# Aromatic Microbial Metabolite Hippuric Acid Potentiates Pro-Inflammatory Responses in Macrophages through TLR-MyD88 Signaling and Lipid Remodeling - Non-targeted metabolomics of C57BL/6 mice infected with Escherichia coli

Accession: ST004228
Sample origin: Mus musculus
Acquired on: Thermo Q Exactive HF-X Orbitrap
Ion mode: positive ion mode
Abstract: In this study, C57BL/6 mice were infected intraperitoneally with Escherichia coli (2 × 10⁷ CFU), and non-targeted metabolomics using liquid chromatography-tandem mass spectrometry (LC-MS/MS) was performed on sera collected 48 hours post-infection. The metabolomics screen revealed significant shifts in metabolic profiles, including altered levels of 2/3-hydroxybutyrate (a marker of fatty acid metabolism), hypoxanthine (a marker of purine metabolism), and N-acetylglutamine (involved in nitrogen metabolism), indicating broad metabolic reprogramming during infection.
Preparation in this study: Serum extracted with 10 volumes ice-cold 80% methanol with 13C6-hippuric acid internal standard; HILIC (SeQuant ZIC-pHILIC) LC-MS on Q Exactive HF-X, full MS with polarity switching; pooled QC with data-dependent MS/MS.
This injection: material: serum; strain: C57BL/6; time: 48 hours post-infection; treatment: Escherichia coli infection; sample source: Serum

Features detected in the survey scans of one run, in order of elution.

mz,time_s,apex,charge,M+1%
333.1775,253,3.9e5,-,-
118.0502,254,2.9e6,-,-
114.0568,254,7.3e5,-,-
114.0724,254,3.6e5,-,-
136.0486,255,4.2e5,-,-
352.1986,255,3.7e5,-,-
141.0663,256,6.8e6,1,7
115.0636,256,3.6e6,1,4
181.0535,256,1.6e6,-,-
208.0994,256,7.3e5,-,-
317.1003,256,4.4e5,-,-
222.1152,256,3.9e5,-,-
227.1257,257,4.3e6,1,8
104.1073,257,4.0e6,-,-
217.1077,257,1.9e6,-,-
154.1078,257,1.5e6,-,-
325.1546,257,1.2e6,1,14
320.1517,257,3.2e5,-,-
310.1481,257,3.0e5,-,-
314.0886,257,2.8e5,-,-
209.1186,258,1.0e6,-,-
358.1151,258,2.9e5,-,-
268.1568,258,2.8e5,-,-
210.1150,259,4.6e6,1,6
119.0707,259,2.4e6,-,-
191.0781,259,1.5e6,1,7
193.0884,259,8.2e5,-,-
242.1141,259,7.1e5,-,-
157.0672,259,3.2e5,-,-
126.0666,261,2.0e6,-,-
76.0396,261,1.2e6,-,-
115.0869,261,1.1e6,-,-
114.0763,261,8.9e5,-,-
114.0559,261,8.3e5,-,-
114.0734,261,5.1e5,-,-
354.1746,261,4.0e5,-,-
100.0397,261,3.1e5,-,-
100.0444,261,3.1e5,-,-
88.0760,262,2.9e6,-,-
101.0409,262,9.8e5,-,-
171.1133,263,6.3e6,-,-
168.1236,263,5.9e6,-,-
118.0503,263,5.3e6,1,4
345.0877,263,6.4e5,1,26
340.1781,264,7.6e5,-,-
127.0565,264,5.6e5,-,-
394.2001,264,2.8e5,-,-
380.1779,264,2.7e5,-,-
353.1781,264,2.7e5,-,-
219.1041,265,6.6e5,-,-
243.1836,265,3.9e5,-,-
141.1139,266,5.1e6,-,-
118.0866,266,3.5e6,-,-
276.1812,266,6.1e5,-,-
201.0935,266,6.1e5,-,-
137.0272,266,4.3e5,-,-
194.0852,267,5.8e6,-,-
237.1147,267,5.2e6,1,8
253.1448,267,1.9e6,1,9
259.0966,267,1.4e6,-,-
236.1183,267,1.2e6,1,11
213.0600,267,3.8e5,-,-
145.0672,267,3.2e5,-,-
83.0494,268,4.5e6,-,-
398.2010,268,5.3e5,-,-
381.1742,268,5.1e5,-,-
271.0930,268,3.7e5,-,-
258.1003,268,3.7e5,-,-
212.0899,268,2.8e5,-,-
303.1228,270,1.9e6,1,8
89.0600,270,1.1e6,-,-
302.1265,270,4.2e5,-,-
262.1339,270,3.9e5,-,-
397.2045,270,3.4e5,-,-
212.0911,270,2.9e5,-,-
186.0938,271,6.3e5,-,-
112.0761,271,3.3e5,-,-
263.1303,272,1.2e6,1,11
447.1825,272,2.7e5,-,-
166.0729,273,5.0e6,1,7
61.0400,273,3.7e6,-,-
298.1675,273,3.6e6,1,11
280.1445,273,2.5e6,1,11
252.1256,273,1.9e6,-,-
384.2044,273,1.9e6,1,18
160.0973,273,1.1e6,-,-
425.2004,273,8.9e5,1,23
159.0633,273,8.3e5,-,-
297.1712,273,8.1e5,-,-
199.1699,273,5.1e5,-,-
383.2080,273,4.1e5,-,-
245.1198,273,3.8e5,-,-
364.1780,273,3.5e5,-,-
102.0635,273,3.3e5,-,-
426.3586,273,3.3e5,-,-
137.0850,273,3.1e5,-,-
442.2270,273,2.8e5,-,-
114.0916,274,4.4e6,-,-
312.1831,274,5.1e5,-,-
424.2041,274,4.6e5,-,-
251.1291,274,4.3e5,-,-
402.1413,274,3.2e5,-,-
71.0494,275,2.0e6,-,-
218.1330,275,2.8e5,-,-
114.0918,276,4.3e6,-,-
258.0818,276,1.2e6,-,-
266.1412,276,8.3e5,-,-
155.1112,276,5.5e5,1,18
257.0854,276,2.7e5,-,-
166.0729,277,4.9e6,-,-
239.1066,277,2.1e6,-,-
85.0287,277,7.1e5,-,-
231.1041,277,4.8e5,-,-
546.3565,277,3.9e5,1,36
229.1553,278,5.5e6,-,-
113.0349,278,1.8e6,-,-
217.1189,278,3.8e5,-,-
111.0669,278,3.6e5,-,-
342.2030,278,3.1e5,-,-
168.1236,280,5.5e6,-,-
130.0503,280,3.9e6,-,-
197.1138,280,1.7e6,-,-
88.0760,282,3.2e6,-,-
168.1235,283,5.6e6,-,-
54.5344,283,3.3e5,-,-
219.1426,285,4.5e6,1,7
54.5340,285,3.9e5,-,-
218.1332,286,2.9e5,-,-
229.1552,287,6.6e6,-,-
245.0774,287,6.0e5,-,-
267.0592,289,4.3e5,-,-
123.0766,290,5.4e5,-,-
121.0826,291,3.2e5,-,-
230.1586,293,7.1e5,-,-
58.0655,293,2.7e5,-,-
217.1050,294,3.5e5,-,-
62.0370,295,2.6e6,-,-
78.0665,295,5.7e5,-,-
120.0812,296,5.4e6,1,9
194.0850,296,1.8e6,-,-
121.0614,299,3.6e5,-,-
122.0694,300,2.0e6,-,-
325.1545,300,5.0e5,-,-
339.1417,300,4.6e5,-,-
176.1139,301,3.0e6,-,-
129.1050,305,2.8e6,-,-
104.1073,305,2.8e6,-,-
226.0827,305,1.9e6,1,11
88.0760,307,2.8e6,-,-
58.0655,307,7.0e5,-,-
62.0434,309,2.2e6,-,-
141.1139,310,4.3e6,-,-
61.0361,310,7.4e5,-,-
61.0440,310,5.9e5,-,-
180.1598,313,3.5e5,-,-
192.1057,313,2.8e5,-,-
167.1071,314,2.8e5,-,-
58.0655,316,9.2e5,-,-
169.1268,316,4.2e5,-,-
88.0760,317,4.4e6,1,6
122.0814,317,1.3e6,-,-
132.0659,317,3.7e5,-,-
405.2221,317,3.6e5,-,-
85.1387,317,3.3e5,-,-
462.1473,317,3.0e5,-,-
149.0237,318,6.6e6,-,-
166.0825,318,2.4e6,-,-
166.0919,318,1.3e6,-,-
168.0909,318,1.1e6,1,19
190.0827,318,1.1e6,-,-
166.1043,318,7.0e5,-,-
304.2488,318,5.9e5,-,-
117.0914,318,4.7e5,-,-
163.0757,318,4.1e5,-,-
121.0652,318,3.8e5,-,-
147.0557,318,3.6e5,-,-
176.1092,318,3.6e5,-,-
152.1286,319,3.0e6,-,-
58.0655,319,1.0e6,-,-
166.0931,319,6.9e5,-,-
123.0556,319,5.6e5,-,-
59.0733,319,5.4e5,-,-
256.1661,319,2.7e5,-,-
118.0866,320,3.7e6,-,-
131.0495,320,2.9e6,-,-
151.1445,320,2.4e6,1,7
144.0812,320,1.4e6,-,-
68.1297,320,1.1e6,-,-
188.0686,320,6.6e5,-,-
207.1134,320,5.7e5,-,-
158.0814,320,3.8e5,-,-
244.0641,320,2.9e5,-,-
203.1841,320,2.9e5,-,-
160.2010,321,4.7e6,1,4
114.0917,321,4.1e6,-,-
175.1107,321,3.2e6,-,-
149.0602,321,2.2e6,1,11
298.1151,321,8.9e5,-,-
246.1341,321,5.4e5,-,-
190.0867,321,5.3e5,-,-
93.0702,321,5.1e5,-,-
61.0439,321,3.6e5,-,-
140.0797,321,3.4e5,-,-
332.1862,321,3.1e5,-,-
118.0655,322,2.8e6,1,9
107.0495,322,2.8e6,1,12
91.0545,322,1.9e6,1,10
169.2574,322,1.8e6,-,-
111.0814,322,1.4e6,-,-
331.1657,322,1.4e6,1,17
404.2187,322,1.3e6,-,-
128.1017,322,1.1e6,-,-
133.0863,322,7.4e5,-,-
121.0780,322,4.2e5,-,-
119.0734,322,3.6e5,-,-
183.1021,322,3.1e5,-,-
148.0760,322,2.9e5,-,-
306.1817,322,2.8e5,-,-
166.0828,323,2.6e6,-,-
377.1747,323,9.5e5,1,21
66.1156,323,8.2e5,-,-
221.0926,323,4.7e5,-,-
380.2566,323,4.4e5,-,-
176.1096,323,4.0e5,-,-
86.1295,323,4.0e5,-,-
85.1270,323,3.3e5,-,-
132.0528,323,3.1e5,-,-
152.1080,323,2.7e5,-,-
112.0509,325,3.9e6,-,-
102.0665,325,3.5e6,-,-
84.1262,325,9.9e5,-,-
166.0985,325,4.5e5,-,-
114.0730,325,3.4e5,-,-
166.0733,326,8.8e5,-,-
166.1030,327,6.1e5,-,-
168.1235,328,6.5e6,-,-
419.3163,328,8.5e5,-,-
105.0702,328,5.3e5,-,-
341.1931,328,4.0e5,-,-
166.0740,329,7.4e5,-,-
166.0968,329,4.1e5,-,-
116.0710,329,4.0e5,-,-
88.0760,330,3.9e6,-,-
166.0833,330,1.8e6,-,-
219.0981,330,4.7e5,-,-
283.1757,330,4.0e5,-,-
130.0503,331,6.7e6,-,-
141.1139,331,5.3e6,-,-
276.1811,331,1.0e6,-,-
120.0838,331,8.0e5,-,-
354.1666,334,6.6e5,1,20
155.0456,334,4.0e5,-,-
88.0760,335,3.8e6,-,-
137.0813,335,1.1e6,-,-
186.1130,335,7.7e5,-,-
213.0950,335,3.1e5,-,-
330.2393,335,3.1e5,-,-
168.1235,336,5.9e6,-,-
111.0815,336,7.8e5,-,-
85.0287,338,1.6e6,-,-
73.0650,338,1.0e6,-,-
211.0696,338,4.8e5,-,-
198.0879,339,4.0e6,1,9
455.1893,339,8.3e5,-,-
166.0832,339,8.2e5,-,-
229.1019,339,7.9e5,-,-
110.0716,339,3.8e5,-,-
154.1078,339,3.3e5,-,-
172.0972,340,7.1e5,-,-
614.3469,340,3.7e5,-,-
75.0556,341,3.2e5,-,-
153.1319,341,2.7e5,-,-
95.0858,341,2.7e5,-,-
496.3407,343,1.2e6,-,-
292.1509,343,6.6e5,-,-
143.0820,343,3.8e5,-,-
88.0760,344,3.9e6,-,-
85.0287,344,3.9e6,-,-
166.0912,344,5.5e5,-,-
342.2030,344,3.2e5,-,-
101.0713,344,3.2e5,-,-
217.1189,344,2.7e5,-,-
141.1139,345,6.0e6,-,-
113.0479,345,4.3e5,-,-
107.0706,345,3.7e5,-,-
257.1501,345,3.3e5,-,-
51.0301,346,4.2e6,-,-
114.0553,346,4.6e5,-,-
118.0503,347,4.8e5,-,-
225.1320,347,2.8e5,-,-
86.0967,348,5.1e6,-,-
111.0557,348,3.9e5,-,-
236.1133,348,3.3e5,-,-
125.1077,348,3.1e5,-,-
180.1024,348,2.7e5,-,-
85.0763,348,2.7e5,-,-
326.3787,349,5.5e5,-,-
144.0660,349,3.7e5,-,-
332.3318,349,2.7e5,-,-
203.2781,350,3.6e5,-,-
102.0553,350,3.3e5,-,-
204.0991,352,1.3e6,-,-
84.0447,352,1.2e6,-,-
148.0609,352,4.7e5,-,-
154.0727,352,4.3e5,-,-
249.1855,352,3.5e5,-,-
148.0972,352,3.3e5,-,-
122.0604,352,2.7e5,-,-
262.1654,353,1.6e6,-,-
126.0665,353,8.6e5,-,-
258.1090,353,5.8e5,-,-
64.0161,353,3.6e5,-,-
313.1763,354,4.3e5,-,-
175.0719,354,3.2e5,-,-
220.1184,355,2.7e6,-,-
118.0981,356,1.6e6,-,-
58.0653,356,1.3e6,-,-
118.0939,356,1.3e6,-,-
233.1138,356,1.1e6,-,-
80.0497,356,3.6e5,-,-
85.0273,356,3.5e5,-,-
228.1964,356,3.0e5,-,-
204.1154,357,4.1e6,-,-
204.1135,357,1.5e6,-,-
204.1117,357,1.2e6,-,-
204.1357,357,1.1e6,-,-
136.1053,357,7.3e5,-,-
203.2780,357,7.0e5,-,-
174.1130,357,5.7e5,-,-
399.2514,357,5.2e5,-,-
117.7143,357,5.0e5,-,-
118.4606,357,4.9e5,-,-
213.0945,357,3.8e5,-,-
115.0758,357,3.3e5,-,-
74.0603,357,2.8e5,-,-
204.1463,358,2.7e6,-,-
105.0743,358,1.3e6,-,-
59.0730,358,5.7e5,-,-
171.0769,358,4.2e5,-,-
280.1628,358,4.1e5,-,-
420.3198,358,3.5e5,-,-
107.0859,358,2.9e5,-,-
204.1031,359,1.1e6,-,-
131.0536,359,3.5e5,-,-
119.0836,361,2.5e6,-,-
204.1080,361,1.9e6,-,-
118.0812,361,1.7e6,-,-
89.0600,361,1.1e6,-,-
118.0940,361,1.0e6,-,-
100.1118,361,4.1e5,-,-
118.1025,361,4.0e5,-,-
228.1237,361,3.7e5,-,-
204.0982,362,2.0e6,-,-
132.0992,362,2.0e6,-,-
193.1553,362,1.6e6,-,-
235.1656,362,1.4e6,-,-
204.1399,362,1.3e6,-,-
202.2119,362,1.1e6,-,-
321.2026,362,9.4e5,-,-
190.0908,362,9.2e5,-,-
59.0731,362,7.6e5,-,-
118.0707,362,4.8e5,-,-
71.8726,362,3.5e5,-,-
205.1212,363,4.5e6,1,11
144.1023,363,3.6e6,1,13
132.1145,363,9.4e5,-,-
58.0646,363,9.4e5,-,-
126.0553,363,4.5e5,-,-
145.0499,364,4.7e6,-,-
51.2809,364,1.2e6,-,-
59.0724,364,6.9e5,-,-
203.2778,364,6.5e5,-,-
102.0915,364,6.5e5,-,-
58.0653,365,2.2e6,-,-
370.2342,365,1.3e6,-,-
104.1073,365,1.3e6,-,-
51.2813,365,9.6e5,-,-
102.0912,365,6.4e5,-,-
210.0800,365,5.8e5,-,-
496.3407,366,3.9e6,-,-
118.0974,366,1.9e6,-,-
520.3409,366,1.7e6,-,-
300.2024,366,6.1e5,-,-
183.1021,366,3.8e5,-,-
162.1129,366,3.2e5,-,-
204.1006,367,2.8e6,1,12
132.0994,367,2.2e6,-,-
172.0608,367,9.2e5,-,-
132.0902,367,9.1e5,-,-
132.1148,367,8.4e5,-,-
218.1138,367,7.2e5,-,-
320.1821,367,6.9e5,-,-
263.1971,367,5.6e5,-,-
118.0890,368,3.4e6,-,-
212.0894,368,1.0e6,-,-
204.9741,368,6.5e5,-,-
85.0763,368,3.5e5,-,-
79.0214,368,2.8e5,-,-
92.1105,370,6.3e6,-,-
114.0917,370,4.6e6,-,-
